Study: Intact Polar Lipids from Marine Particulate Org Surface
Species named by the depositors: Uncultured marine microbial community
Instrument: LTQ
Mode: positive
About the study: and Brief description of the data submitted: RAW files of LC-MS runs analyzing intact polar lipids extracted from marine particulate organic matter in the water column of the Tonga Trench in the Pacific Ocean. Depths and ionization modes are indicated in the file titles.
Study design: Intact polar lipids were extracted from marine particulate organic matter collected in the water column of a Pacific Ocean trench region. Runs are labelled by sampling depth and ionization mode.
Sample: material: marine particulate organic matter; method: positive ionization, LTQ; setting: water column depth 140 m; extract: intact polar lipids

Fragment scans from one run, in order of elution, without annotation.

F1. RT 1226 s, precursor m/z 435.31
strong (>30%): 417.3153 336.2083 226.1275
medium (5-30%): 418.3750 337.2681 335.3876 228.1834 227.1353 210.0804 209.1349
weak (<5%): 326.3667 322.2231 309.2193 211.1050 192.0112 182.0905

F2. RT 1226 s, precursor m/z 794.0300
strong (>30%): 792.5229 776.6982 775.7315 774.5541 695.7075 631.6052 621.6747 518.2998 517.3336
medium (5-30%): 783.6296 779.7180 778.5307 766.1284 760.5894 750.4312 734.3388 712.3591 708.4880 696.4996 651.6985 632.4423 620.5976 604.2266 602.7822 586.0866 532.8619 490.3423 465.4030

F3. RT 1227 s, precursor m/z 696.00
strong (>30%): 677.5068 676.6088 523.6050 311.2565
medium (5-30%): 679.5087 678.4434 665.2071 663.2180 660.5045 658.7370 653.0164 651.0230 649.6633 648.7484 637.3130 616.6340 598.5535 593.2914 565.3641 553.1058 552.3691 532.7903 524.5643 522.8411 501.4023 458.4492 432.1009 309.3560

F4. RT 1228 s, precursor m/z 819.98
strong (>30%): 818.4661 801.3537 800.3005 246.9466
medium (5-30%): 802.4172 797.1428 787.4833 786.4927 775.3585 774.4222 772.4548 756.7867 739.8116 667.5906 666.9096 656.5727 638.4832 626.3728 625.0883 609.1407 547.6657 541.3698 524.0094 522.8242 521.2050 497.3124 495.4818 301.2083

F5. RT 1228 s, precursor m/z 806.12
strong (>30%): 788.2984 787.3373 774.1817 611.1225
medium (5-30%): 786.3909 778.7866 772.9230 769.4861 763.7104 761.2481 747.3173 745.6345 744.7136 708.4989 706.9450 666.5504 661.3154 642.6044 626.4782 613.1961 612.1849 595.5721 549.1832 548.3245 540.4847 460.7484 309.2539 297.0804

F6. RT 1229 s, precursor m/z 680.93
strong (>30%): 663.3768 508.4047 507.4246
medium (5-30%): 662.6165 509.4811 365.1899
weak (<5%): 664.3472 661.2999 654.1834 653.2880 649.0777 645.4495 644.6329 636.8122 623.3071 621.4404 619.4711 601.3491 590.3192 589.2720 588.2150 366.1811

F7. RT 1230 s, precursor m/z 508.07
strong (>30%): 490.2376
medium (5-30%): 494.2496 489.3637 481.2484 279.2560 269.3098 261.3075 149.0090
weak (<5%): 493.2896 492.2952 491.2717 480.3705 479.2914 478.6632 472.3321 428.4685 388.3643 329.2483 280.1711 262.2191 235.2523 219.1510 205.2429 193.2029 191.1054 179.2186 177.2036 163.0914

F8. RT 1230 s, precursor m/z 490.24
strong (>30%): 472.1609 428.3048 388.2606
medium (5-30%): 473.3906 426.2253 416.1765 410.3465 402.3136 392.2180 380.9980 364.1419 350.0054 342.1547 304.3284 286.3334 270.1741 258.2204 256.1166 255.0802 251.0744 245.0082 242.0561 226.1544 224.8715 223.0091 217.0180 188.7852 153.1717

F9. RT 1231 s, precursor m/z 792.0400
strong (>30%): 774.3738 773.4636 772.7626
medium (5-30%): 784.1982 776.9702 761.2969 758.2285 755.6619 753.6948 748.5254 736.8823 729.6458 719.5097 698.9324 666.2717 652.2287 649.3253 632.4748 610.4688 544.2651 526.2708 517.2745 513.3293 512.2283 511.2849 508.3172 490.2421 460.3802

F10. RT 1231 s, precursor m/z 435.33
strong (>30%): 336.1407 226.1345
medium (5-30%): 418.3141 417.3075 337.2394 322.2040 227.1920 210.1453 209.0910
weak (<5%): 309.2886 228.1113 211.1672 182.1931

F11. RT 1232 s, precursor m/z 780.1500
strong (>30%): 778.4775 762.6491 761.8146 761.0258 748.4086 747.4144 737.3109 683.2552 653.2236 641.1537 609.0186 607.5772 527.4152
medium (5-30%): 763.6728 736.3727 735.4919 731.2990 723.4265 699.9979 682.6147 637.6089 606.3096 598.6408 571.0187 561.8911 552.1990 500.3570 327.3232

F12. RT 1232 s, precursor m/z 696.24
strong (>30%): 678.1514 677.0008 523.4824 311.3455
medium (5-30%): 679.1818 667.3881 666.4296 665.0627 664.3610 663.1986 653.2267 652.2935 637.4172 635.1273 619.3178 614.9602 598.5053 597.5969 596.3305 564.5785 557.0849 551.4588 529.4035 524.3973 522.8481 502.0869 461.5657 313.2790

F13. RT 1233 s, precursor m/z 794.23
strong (>30%): 776.0046 604.5061
medium (5-30%): 774.8979 603.6176
weak (<5%): 784.2267 777.6470 758.1573 653.7776 652.5489 641.1859 631.4684 621.5038 600.7955 599.1682 523.5580 521.4453 420.2606

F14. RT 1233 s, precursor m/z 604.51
strong (>30%): 322.3562 279.0443 266.2286 265.1720 251.2955
medium (5-30%): 568.4312 550.8551 548.3887 530.6311 529.6810 442.8258 428.4772 383.3813 335.9855 324.8284 321.1893 309.3087 280.1493 261.2088 248.1906 219.2319 195.1263 190.9499
weak (<5%): 558.5408 307.3799 302.8972 230.1962 165.1165

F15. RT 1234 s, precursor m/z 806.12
strong (>30%): 788.6434 787.0742 611.4676
medium (5-30%): 787.9981 777.3170 775.0334 773.1181 761.4771 757.2561 752.6780 745.5732 711.0717 707.8411 706.6619 701.3477 676.4707 651.2038 642.4916 626.3348 624.8123 613.1843 612.5294 556.4710 539.5765 526.5114 493.7285 490.3275 417.3010

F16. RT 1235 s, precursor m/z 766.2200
strong (>30%): 747.6028 669.3729 667.5739 623.4497 576.5121 541.3665 501.2629
medium (5-30%): 764.6857 757.2021 748.6035 746.4282 732.9804 705.1855 682.6491 668.5336 624.5555 603.4289 597.6283 597.0275 593.7254 593.0378 585.4460 579.5085 577.5020 571.4875 529.3634 502.7316 486.5466

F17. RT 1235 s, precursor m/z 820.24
strong (>30%): 802.4940 801.5778 800.9732 667.3062 625.2450 246.9970
medium (5-30%): 788.8271 723.3008 721.7737 691.1055 647.6059 627.3297 624.3467 609.5213 608.8985 565.2243 547.6878 541.2160 536.3855 525.4028 524.3525 523.5474 521.3084 389.1381 301.0959 265.0380 257.0583 248.1976

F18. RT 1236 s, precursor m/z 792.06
strong (>30%): 777.4921 774.0954 773.1710 758.4085 692.8804 650.4697 619.6440 517.2415 513.2432 508.6689
medium (5-30%): 782.0872 762.2584 760.9080 760.2868 755.2818 749.4689 731.3065 657.3351 649.5272 629.4377 603.4051 529.2314 525.2828 518.2216 514.2496 512.2141 511.3353 453.0352

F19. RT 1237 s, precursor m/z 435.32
strong (>30%): 417.2640 336.1905 226.1420 209.0802
medium (5-30%): 418.2998 337.2444 335.1922 322.2802 228.1996 227.1503 210.1357
weak (<5%): 339.2985 326.1966 324.3390 323.3339 321.3333 318.2498 309.2231 308.3019 229.1771 211.1452 192.1301 182.1810

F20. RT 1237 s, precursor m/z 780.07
strong (>30%): 770.4095 764.1180 762.5216 761.4674 752.6203 736.2715 719.1428 682.5305 616.2017 608.6178 607.5469 606.4459 562.4882 500.2382 304.3177
medium (5-30%): 751.3437 733.2693 702.2751 679.0848 667.4108 640.5226 621.1686 593.3717 553.6381 547.3721 512.4499 474.3235 465.3365

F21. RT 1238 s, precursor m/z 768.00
strong (>30%): 671.4880 670.5121 669.4282 541.2778 501.2950
medium (5-30%): 766.4952 750.5748 749.3421 748.7001 735.5783 707.1150 689.1783 687.8780 672.3261 627.0958 625.4911 613.4781 597.2656 595.4760 594.5647 587.0894 543.1354 539.0358 526.4128 503.3511 502.2775 331.1354 303.0009

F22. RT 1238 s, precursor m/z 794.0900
strong (>30%): 775.9936 604.5163
medium (5-30%): 774.9572 603.5049
weak (<5%): 774.1304 758.4227 757.7482 756.8123 631.5215 621.5428 620.4664 549.3979 493.1614

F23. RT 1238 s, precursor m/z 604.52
strong (>30%): 530.6333 512.4878 266.2260 265.2512 248.1096
medium (5-30%): 550.3550 529.3907 511.1718 494.4648 324.1025 322.3662 321.3419 308.1721 304.2245 279.3003 251.2904 247.2228 238.2388 233.1993 223.2626 190.2283 177.0337 174.1804
weak (<5%): 474.5539 313.1676 261.0625 188.1676 163.1311

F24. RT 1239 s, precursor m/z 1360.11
strong (>30%): 1341.7009 1032.8230 1031.8215 1030.8029 907.3539 906.3264 905.2723 641.2134 629.2455 628.2523 627.2050
medium (5-30%): 1342.6946 1340.7450 1327.7903 1220.0288 1080.6561 1030.0181 908.3540 801.6529 800.7137 747.3656 643.2100 642.2296 630.3069 599.0646 567.2815 566.5363 535.2733

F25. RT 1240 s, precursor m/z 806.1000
strong (>30%): 788.4617 787.3600 786.4848
medium (5-30%): 789.2463 779.3815 775.4560 774.1614 773.2634 772.1600 760.6741 746.8843 708.7620 706.3860 693.4467 665.4291 663.3961 653.2037 633.4732 624.6581 611.5322 610.7122 552.8143 550.3647 539.2166 525.3582 521.2235 467.3729 465.3562

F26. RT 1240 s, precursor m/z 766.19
strong (>30%): 747.6776 746.6550 669.4855 624.5289 623.6165 501.2480
medium (5-30%): 764.4675 749.5117 748.5787 733.2247 721.3198 711.2402 705.3612 667.3543 639.6003 625.3871 612.6122 611.4778 594.6664 577.5630 576.5698 543.1636 500.3022 495.5647 489.0349 483.5314 477.1774 345.3656

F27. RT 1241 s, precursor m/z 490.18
strong (>30%): 472.2961 471.4109 454.3471 428.3213 416.2939 388.0640 258.3131 256.0667 243.0645
medium (5-30%): 476.2591 463.4740 409.4705 408.4008 391.2675 390.2809 383.9643 370.3484 363.0573 330.3578 308.3652 279.8525 278.2491 253.1145 246.1183 230.0613 216.8936 187.0592 167.0980

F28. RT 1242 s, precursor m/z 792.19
strong (>30%): 774.3359 603.4997
medium (5-30%): 782.8592 775.2509 773.0167 760.5643 719.5395 651.6911 650.5445 649.5387 602.6461
weak (<5%): 784.1661 778.2090 759.5309 757.1500 734.4860 665.2113 663.3294 637.8280 622.7956 620.5690 619.3933 613.4841 526.2303 524.0748 521.4335 510.3186 285.3023

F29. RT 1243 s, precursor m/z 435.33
strong (>30%): 417.3115 336.2356 322.2230 226.1171 209.1051
medium (5-30%): 418.3058 337.2609 335.4134 323.2217 228.1656 227.1639 210.1160
weak (<5%): 339.2958 326.3192 321.3463 318.2951 309.2197 308.3542 211.1623 192.0688 182.1663 138.8653

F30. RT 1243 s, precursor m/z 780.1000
strong (>30%): 763.4578 762.6500 761.5950 760.6748 752.8535 735.3388 626.7878 608.5197 607.5325 606.6507
medium (5-30%): 767.2664 764.3857 751.5046 737.5406 725.4589 719.0324 663.6526 662.3592 653.5557 639.2942 624.5577 598.4968 594.2663 532.9507 495.2605 457.4426 445.2281 279.2406

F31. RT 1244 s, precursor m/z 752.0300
strong (>30%): 752.0303 750.4589 741.3577 736.2421 734.4429 733.6264 732.5929 719.4529 671.1815 609.4613
medium (5-30%): 725.4247 723.2751 720.4550 716.5623 709.1636 706.8495 693.4089 679.4326 672.3914 654.5264 653.7454 619.4266 570.6507 563.1661 501.4631 497.3802 468.2606 439.3580

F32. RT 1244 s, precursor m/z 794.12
strong (>30%): 776.0233 604.6288
medium (5-30%): 774.9608 603.6816
weak (<5%): 777.1213 761.5630 758.3191 757.5308 697.4442 667.2619 651.4938 631.6328 621.4779 620.5868 577.3978 521.2997 509.2535 420.1321

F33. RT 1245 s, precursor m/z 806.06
strong (>30%): 788.4141 787.4554 786.6682 707.7911 663.5450 624.5790
medium (5-30%): 789.4293 774.2042 773.3174 772.4817 745.5396 725.3198 715.3781 708.5561 706.7669 665.6149 632.4448 611.2521 604.1038 579.6494 566.3498 551.2653 527.2949 524.5510 521.0576 492.0202 484.2948 413.1440

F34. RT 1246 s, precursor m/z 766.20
strong (>30%): 747.9713 576.4252
medium (5-30%): 756.6982 749.3561 748.6779 747.0512 733.1535 693.3555 669.5439 666.9166 639.4924 625.5620 624.6776 623.4355 603.4331 597.5070 594.6135 593.2674 577.5699 541.4518 501.2256
weak (<5%): 731.3732 664.9965 654.5286 640.4656 579.4642 575.4261 461.1428

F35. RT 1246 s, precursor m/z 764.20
strong (>30%): 746.9296 745.7830 744.7742 704.2421 703.2842 623.3787 592.5652 591.5071 575.5530
medium (5-30%): 762.6432 747.7182 732.2053 731.2546 728.5605 718.5502 705.1724 676.4402 674.3465 639.4500 637.5215 590.8264 582.3939 578.0204 569.1901 564.3828 539.2720 527.1948 471.3781

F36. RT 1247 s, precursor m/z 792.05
strong (>30%): 773.6844 772.7732 527.2039
medium (5-30%): 783.3874 782.1537 774.5112 769.3433 759.4561 758.5229 755.5319 709.8555 693.3105 650.5754 649.9328 628.5093 620.6201 619.5614 609.9515 602.3884 564.3996 536.7903 529.1238 528.1547 526.4316 518.4446 517.4411 514.3430 495.4576

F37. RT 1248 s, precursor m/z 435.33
strong (>30%): 417.2983 336.2281 322.2334 226.1606 209.1136
medium (5-30%): 418.2864 337.2664 323.2260 321.3984 228.0921 227.1548 210.1961
weak (<5%): 340.2560 339.2541 326.2319 310.3180 309.3209 308.3329 304.2725 229.2067 211.1727 208.1666 182.1407 166.1533

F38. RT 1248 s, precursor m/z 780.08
strong (>30%): 761.3299 760.5023 607.6083 606.5364
medium (5-30%): 780.0717 762.1431 751.2209 749.5637 744.4738 700.9066 683.3904 682.4630 653.3072 641.6511 638.3300 633.4052 626.4288 624.6890 623.6007 622.6617 609.9020 608.6094 537.4225 510.3815 505.3676 497.3874 475.6646 474.3098

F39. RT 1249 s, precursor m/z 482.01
strong (>30%): 468.2596 467.0719 466.2212 455.2873 454.3073 453.2547 253.0441
medium (5-30%): 475.9185 465.2206 464.1684 463.2918 456.0384 452.1556 439.1448 426.3191 425.3457 422.1562 421.1579 410.9982 395.2229 332.7984 303.2870 285.2917 269.1024 217.0500 179.0865 155.0973 141.1371

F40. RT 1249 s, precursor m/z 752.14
strong (>30%): 734.4595 733.1749 718.8984 655.4244 654.5093 609.5707 580.5329 563.4344 501.2989
medium (5-30%): 725.3945 724.1624 719.5206 681.4821 653.4550 652.5301 651.5734 626.5975 625.3980 610.5578 557.7436 545.5661 540.4936 495.2170 468.3877 446.3944 371.4340 364.3442 353.3329

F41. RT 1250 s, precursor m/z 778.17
strong (>30%): 606.6205
medium (5-30%): 760.5203 759.5704 758.8015 745.2825 742.8220 730.4875 719.0590 716.2192 706.3434 663.2476 648.5504 640.3447 634.3134 616.9037 605.5823 604.9520 603.8966 583.0385 567.0272 509.2134 473.5757 453.1190 439.3302 402.2502 385.3704 332.2604 311.1942

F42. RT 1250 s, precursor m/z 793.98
strong (>30%): 775.0425 604.4571 603.4525
medium (5-30%): 776.1213 774.0488
weak (<5%): 758.2099 757.3578 651.7310 621.6938 620.5475 549.4091 419.2719

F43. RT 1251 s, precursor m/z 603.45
strong (>30%): 321.2109 265.1723
medium (5-30%): 529.5809 512.6765 339.2049 335.3053 322.1102 317.2018 304.1783 280.2568 279.2638 274.2364 266.2171 260.8880 251.1712 248.2951 247.1977
weak (<5%): 511.4129 494.1920 493.4799 483.7056 449.9237 303.0995 289.1206 233.2431 178.9710 177.1696 164.0905

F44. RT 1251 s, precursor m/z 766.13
strong (>30%): 748.0549 746.9326 576.4813 575.4191
medium (5-30%): 623.4830 594.6199 577.5673
weak (<5%): 749.1979 745.3127 734.8367 730.1954 729.1677 707.0734 669.3692 667.4492 640.5663 639.5540 624.4628 603.4475 597.5095 593.5297 592.4532 584.6614 573.4191 521.3853 501.4555 417.0077 311.3401

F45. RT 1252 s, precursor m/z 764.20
strong (>30%): 747.1697 575.4629
medium (5-30%): 745.7576 639.3972 623.5648
weak (<5%): 746.5422 744.9166 731.2851 729.2056 728.1559 720.4849 703.1622 685.2386 638.2897 637.4193 629.5240 619.3357 592.6572 591.6080 590.6933 579.4653 577.5052 567.0854 537.6334 515.2911 508.4409 479.4810 426.2529

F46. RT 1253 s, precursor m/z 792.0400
strong (>30%): 783.0695 774.1945 773.1647 760.2613 759.3339 755.8312 694.3237 649.5107
medium (5-30%): 782.2294 781.0859 777.7502 776.8405 775.1212 769.0410 768.2933 761.2523 758.2083 735.4050 692.9189 665.4750 619.6268 537.1786 516.1428 513.2811 511.3105 508.3769 491.1185 330.1863

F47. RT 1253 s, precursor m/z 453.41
strong (>30%): 435.3084
medium (5-30%): 436.3199 322.2021 209.1127
weak (<5%): 417.3030 340.2382 336.2060 323.3019 228.0926 226.1683 210.1011

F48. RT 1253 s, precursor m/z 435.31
strong (>30%): 336.1736 322.2327 226.1157 209.1445
medium (5-30%): 417.3046 339.2503 337.2267 335.2655 323.3487 321.2437 227.1548 210.1888
weak (<5%): 418.3301 340.2805 326.3316 309.3242 308.2791 304.2624 228.0950 211.1730 208.1561 182.0770

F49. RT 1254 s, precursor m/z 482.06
strong (>30%): 468.0991 467.4434 465.4407 464.4095 455.2589 303.0417
medium (5-30%): 480.2589 466.3578 463.3361 454.2628 453.0887 446.3925 439.8632 439.2405 436.2484 425.0004 424.2467 422.3320 421.4613 396.6801 369.0513 363.1756 353.3324 343.2128 330.1279 327.2230 287.1325 283.1722

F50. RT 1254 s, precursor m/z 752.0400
strong (>30%): 743.0611 734.8189 733.4182 732.5668 707.2570 677.9428 655.2286 626.4886 625.3379 610.6197 609.4020 580.6297 565.1353 528.3314 486.3627 425.4755
medium (5-30%): 750.4426 743.6793 734.2094 718.4834 653.5958 612.4244 541.4127 521.2936 501.1996 480.5438 444.3214 286.2834

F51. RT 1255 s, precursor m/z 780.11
strong (>30%): 608.4946 607.4457 606.6113
medium (5-30%): 762.4949 761.3876 747.5789 746.5679 737.2639 736.4003 722.8574 719.6624 717.3443 682.5424 681.4835 666.0681 661.0908 625.7374 623.4514 612.2398 609.3853 598.5816 568.8307 565.1697 555.6117 496.5985 361.4073 358.4159 308.1583
